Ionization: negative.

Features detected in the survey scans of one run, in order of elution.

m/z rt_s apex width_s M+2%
102.937 937 1.8e1 6 -
306.753 937 1.2e1 4 -
290.784 937 1.8e1 4 -
392.708 937 1.2e1 4 -
627.446 938 2.8e1 4 -
123.904 938 1.3e1 4 -
410.678 938 1.0e1 5 -
925.227 938 2.3e1 7 -
141.925 938 1.0e1 7 -
925.244 939 2.1e1 12 -
494.119 939 1.6e1 5 -
778.499 939 8.1e0 4 -
713.181 939 2.4e1 7 -
118.928 939 2.3e1 3 -
374.707 939 1.4e1 6 -
175.867 939 6.1e0 4 -
274.795 940 2.8e1 8 -
190.863 940 8.3e0 8 -
816.514 940 1.9e1 4 -
287.773 940 8.1e0 5 -
218.827 941 1.7e1 3 -
215.858 941 1.2e1 4 -
267.789 941 1.0e1 5 -
466.346 941 6.1e0 5 -
299.786 942 1.9e1 10 -
481.349 942 1.9e1 3 -
494.128 942 1.1e1 7 -
613.401 942 1.2e1 6 -
309.752 942 9.1e0 5 -
505.198 942 8.4e0 5 -
118.933 943 2.5e1 8 -
707.510 943 1.2e1 4 -
197.860 943 1.5e1 4 -
713.192 944 2.6e1 4 -
208.828 944 2.5e1 4 -
136.896 944 3.6e1 8 -
683.480 944 2.7e1 7 -
118.901 944 1.1e1 4 -
272.795 945 2.2e1 9 -
341.725 945 1.1e1 3 -
408.686 945 1.0e1 7 -
308.751 945 2.2e1 5 -
102.934 945 1.7e1 4 -
201.861 946 3.0e1 23 -
218.828 947 2.1e1 4 -
208.832 948 2.0e1 3 -
457.327 948 1.1e1 7 -
467.326 948 1.9e1 4 -
439.324 948 1.0e1 3 -
120.902 948 8.1e0 5 -
293.184 949 3.6e1 9 -
815.506 949 3.2e1 8 -
613.411 949 2.3e1 6 -
359.163 949 1.3e1 2 -
236.820 950 1.1e1 5 -
357.161 950 2.6e1 5 -
174.868 950 2.5e1 5 -
477.202 950 9.4e0 5 -
274.795 951 2.6e1 8 -
707.481 951 1.6e1 4 -
299.267 951 1.4e1 6 -
198.866 951 1.5e1 3 -
113.928 952 3.8e1 44 -
290.789 952 1.2e1 4 -
118.902 952 1.0e1 6 -
160.919 952 6.1e0 3 -
197.865 952 1.7e1 8 -
427.176 952 1.1e1 4 -
727.477 952 8.1e0 6 -
202.865 953 1.4e1 8 -
195.811 953 1.1e1 4 -
162.841 953 1.0e1 3 -
465.333 953 1.4e1 5 -
815.497 954 3.4e1 5 -
293.187 954 3.2e1 3 -
114.937 954 3.0e1 9 -
276.793 954 1.2e1 3 -
310.743 954 1.2e1 4 -
384.709 954 8.4e0 5 -
714.210 955 1.3e1 5 -
406.279 955 3.5e1 2 -
308.756 955 2.1e1 9 -
281.254 955 1.7e1 4 -
214.866 955 1.1e1 4 -
184.866 956 3.2e1 6 -
171.108 956 2.2e1 3 -
141.928 956 9.3e0 4 -
234.826 956 3.3e1 13 -
485.287 957 2.6e1 6 -
355.171 957 1.9e1 3 -
901.677 957 1.4e1 5 -
169.880 957 1.0e1 9 -
218.830 958 2.4e1 11 -
569.372 958 1.1e1 4 -
310.753 958 2.1e1 3 -
325.190 959 3.0e1 7 -
198.864 959 2.1e1 3 -
481.327 959 1.5e1 4 -
326.189 959 1.4e1 5 -
925.243 960 2.4e1 9 -
